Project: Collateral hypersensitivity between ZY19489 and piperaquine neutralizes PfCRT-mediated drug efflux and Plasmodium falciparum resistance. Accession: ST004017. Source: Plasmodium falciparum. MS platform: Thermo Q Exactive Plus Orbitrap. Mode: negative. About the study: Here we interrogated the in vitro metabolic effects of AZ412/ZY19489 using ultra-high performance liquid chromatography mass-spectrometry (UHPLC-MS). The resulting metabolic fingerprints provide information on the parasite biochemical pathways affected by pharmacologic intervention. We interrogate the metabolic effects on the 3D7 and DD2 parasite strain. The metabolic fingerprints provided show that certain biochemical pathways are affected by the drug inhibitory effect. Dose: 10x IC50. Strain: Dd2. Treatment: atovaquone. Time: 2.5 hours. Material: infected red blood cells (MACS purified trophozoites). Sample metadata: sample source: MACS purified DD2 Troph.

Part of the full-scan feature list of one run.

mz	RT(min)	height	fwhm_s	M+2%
158.925	7.32	2.9e5	7	-
292.915	7.32	2.9e5	9	-
292.930	7.32	2.4e5	10	-
757.921	7.32	1.9e5	10	-
117.929	7.32	1.3e5	17	-
782.809	7.32	1.2e5	9	-
397.890	7.32	9.3e4	14	-
96.971	7.32	4.9e5	5	-
194.918	7.32	1.8e5	8	-
96.980	7.32	1.7e5	3	-
220.943	7.32	1.6e5	17	-
292.958	7.32	1.3e5	3	-
292.934	7.32	1.1e5	9	-
292.872	7.32	7.6e4	6	-
96.984	7.32	7.0e4	5	-
96.976	7.33	4.7e5	2	-
96.960	7.33	2.6e5	9	-
194.952	7.33	2.4e5	9	-
96.955	7.33	1.1e5	5	-
96.957	7.33	1.1e5	4	-
194.910	7.33	7.6e4	10	-
96.963	7.34	4.6e5	3	-
194.928	7.34	3.2e5	3	-
96.976	7.34	3.1e5	4	-
194.968	7.34	2.2e5	5	-
292.887	7.34	1.4e5	8	-
122.966	7.34	1.2e5	17	-
159.965	7.34	1.0e5	17	-
96.971	7.35	4.1e5	6	-
96.977	7.35	2.4e5	6	-
193.035	7.36	2.0e5	13	-
624.801	7.36	7.3e4	14	-
232.119	7.38	6.4e5	7	-
270.075	7.38	1.2e5	5	-
204.124	7.38	7.7e4	11	-
231.099	7.39	1.3e5	8	-
208.074	7.39	8.6e4	5	-
100.934	7.40	3.2e5	13	-
261.028	7.40	9.4e4	7	-
160.935	7.41	3.1e5	7	-
130.944	7.41	2.7e5	13	-
217.003	7.41	1.2e5	4	-
89.024	7.42	7.1e5	6	-
110.976	7.42	2.1e5	6	-
208.953	7.42	1.8e5	6	-
140.986	7.42	1.3e5	7	-
96.978	7.42	1.2e5	4	-
115.921	7.42	8.4e4	8	-
142.972	7.43	2.7e5	8	-
119.035	7.43	1.5e5	4	-
172.134	7.43	1.2e5	6	-
218.103	7.43	1.1e5	11	-
569.082	7.43	9.0e4	5	-
170.964	7.43	8.7e4	8	-
122.976	7.43	7.3e4	7	-
144.968	7.44	2.2e5	7	-
188.975	7.44	1.8e5	8	-
107.013	7.44	1.3e5	8	-
189.974	7.44	1.3e5	8	-
345.276	7.44	7.1e4	8	-
175.042	7.45	6.1e5	8	-
190.971	7.45	2.4e5	8	-
101.005	7.45	2.2e5	9	-
454.977	7.45	2.1e5	6	-
531.126	7.45	1.8e5	6	-
174.046	7.45	1.5e5	8	-
310.203	7.45	1.5e5	4	-
161.026	7.45	9.5e4	8	-
187.979	7.45	9.3e4	8	-
203.037	7.45	8.1e4	8	-
121.011	7.47	2.6e5	9	-
175.098	7.47	1.5e5	13	-
205.052	7.47	1.1e5	8	-
151.020	7.47	9.3e4	8	-
189.021	7.47	7.1e4	8	-
135.027	7.48	1.8e5	8	-
173.026	7.48	1.7e5	8	-
219.087	7.49	1.1e5	13	-
228.197	7.49	7.0e4	9	-
152.019	7.50	6.5e5	10	-
176.037	7.50	3.7e5	8	-
105.019	7.50	3.1e5	25	-
109.009	7.50	2.9e5	9	-
141.056	7.50	2.8e5	27	-
151.023	7.50	1.6e5	10	-
129.015	7.50	1.5e5	9	-
108.012	7.50	1.4e5	9	-
173.022	7.50	8.9e4	8	-
119.016	7.50	7.7e4	6	-
125.023	7.50	7.6e4	7	-
128.018	7.50	7.2e4	9	-
178.973	7.51	3.7e5	11	-
159.011	7.51	1.2e5	10	-
190.053	7.51	8.1e4	8	-
99.045	7.51	7.8e4	12	-
272.223	7.51	7.3e4	10	-
146.027	7.51	7.3e4	8	-
127.001	7.51	7.1e4	8	-
155.011	7.52	4.3e5	9	-
154.015	7.52	3.2e5	9	-
167.031	7.52	7.4e4	10	-
304.115	7.53	1.4e5	5	-
174.021	7.53	7.4e4	8	-
157.007	7.54	9.9e4	7	-
175.017	7.54	9.2e4	8	-
156.011	7.54	7.4e4	7	-
111.004	7.55	2.2e5	9	-
110.008	7.55	1.0e5	9	-
85.008	7.56	1.7e5	8	-
131.010	7.56	1.5e5	7	-
123.007	7.56	1.4e5	10	-
208.075	7.56	1.3e5	19	-
116.973	7.56	8.2e4	4	-
429.058	7.57	3.9e5	6	-
154.928	7.57	3.2e5	11	-
137.023	7.57	1.6e5	7	-
156.925	7.57	1.1e5	11	-
136.892	7.58	4.4e5	7	-
326.065	7.58	2.5e5	5	36
135.895	7.58	1.6e5	8	-
134.943	7.60	6.6e5	10	-
272.089	7.60	2.5e5	4	-
216.093	7.60	1.1e5	25	-
310.216	7.60	7.2e4	18	-
296.200	7.61	8.0e4	18	-
234.802	7.61	7.9e4	8	-
236.799	7.61	7.3e4	11	-
387.010	7.62	3.0e5	6	-
229.012	7.66	4.2e5	6	-
290.088	7.70	1.3e5	9	-
260.089	7.73	1.1e5	6	-
264.137	7.75	1.6e5	14	31
146.867	7.75	9.0e4	10	-
255.098	7.76	2.9e5	16	-
92.928	7.76	2.1e5	31	-
272.155	7.76	1.9e5	17	63
362.167	7.76	1.8e5	16	-
260.154	7.76	1.8e5	10	-
94.925	7.76	1.6e5	30	-
209.059	7.76	9.8e4	18	-
194.095	7.76	9.0e4	12	-
144.035	7.77	5.3e5	15	-
204.092	7.77	3.2e5	16	-
117.019	7.77	1.5e5	12	-
418.230	7.77	1.3e5	16	-
116.035	7.77	1.0e5	21	-
144.870	7.78	9.8e4	9	-
262.121	7.78	7.7e4	9	-
146.032	7.79	3.5e5	15	16
253.101	7.79	3.0e5	16	-
364.164	7.79	2.3e5	16	60
144.067	7.79	1.8e5	40	-
420.227	7.79	1.7e5	16	-
257.095	7.79	1.0e5	16	-
197.022	7.79	8.6e4	10	-
233.078	7.80	2.2e5	6	-
125.001	7.81	2.7e5	5	-
126.998	7.81	1.0e5	4	-
422.224	7.82	9.1e4	16	-
164.072	7.82	8.7e4	49	-
119.035	7.83	6.1e5	7	-
130.087	7.83	4.6e5	64	-
203.067	7.83	2.2e5	5	-
155.002	7.83	1.5e5	106	-
193.816	7.83	1.1e5	5	-
135.030	7.83	8.1e4	19	-
88.040	7.83	7.5e4	49	-
116.072	7.84	1.5e5	66	-
207.048	7.84	1.2e5	4	-
318.226	7.84	9.1e4	6	-
329.039	7.84	8.3e4	4	-
149.043	7.85	2.0e5	4	-
179.056	7.85	1.8e5	5	-
332.241	7.85	1.2e5	5	-
233.045	7.85	7.5e4	4	-
225.036	7.85	7.3e4	2	-
134.031	7.86	5.4e5	5	-
114.024	7.86	4.4e5	5	-
190.053	7.86	3.0e5	5	23
269.024	7.86	2.2e5	4	-
201.038	7.86	1.6e5	4	-
161.023	7.86	1.6e5	6	-
172.030	7.86	9.5e4	5	-
160.027	7.86	9.2e4	5	-
268.028	7.86	7.2e4	4	-
179.034	7.87	7.2e5	5	-
181.030	7.87	4.2e5	6	-
163.061	7.87	4.0e5	127	-
173.026	7.87	4.0e5	6	-
178.038	7.87	3.5e5	5	-
133.031	7.87	3.5e5	5	-
180.033	7.87	2.1e5	5	-
228.965	7.87	2.0e5	10	-
146.983	7.87	1.9e5	5	-
343.020	7.87	1.8e5	7	-
189.058	7.87	1.7e5	5	-
181.072	7.87	1.7e5	128	-
183.025	7.87	1.4e5	6	-
205.030	7.87	1.0e5	15	-
206.983	7.87	8.4e4	10	-
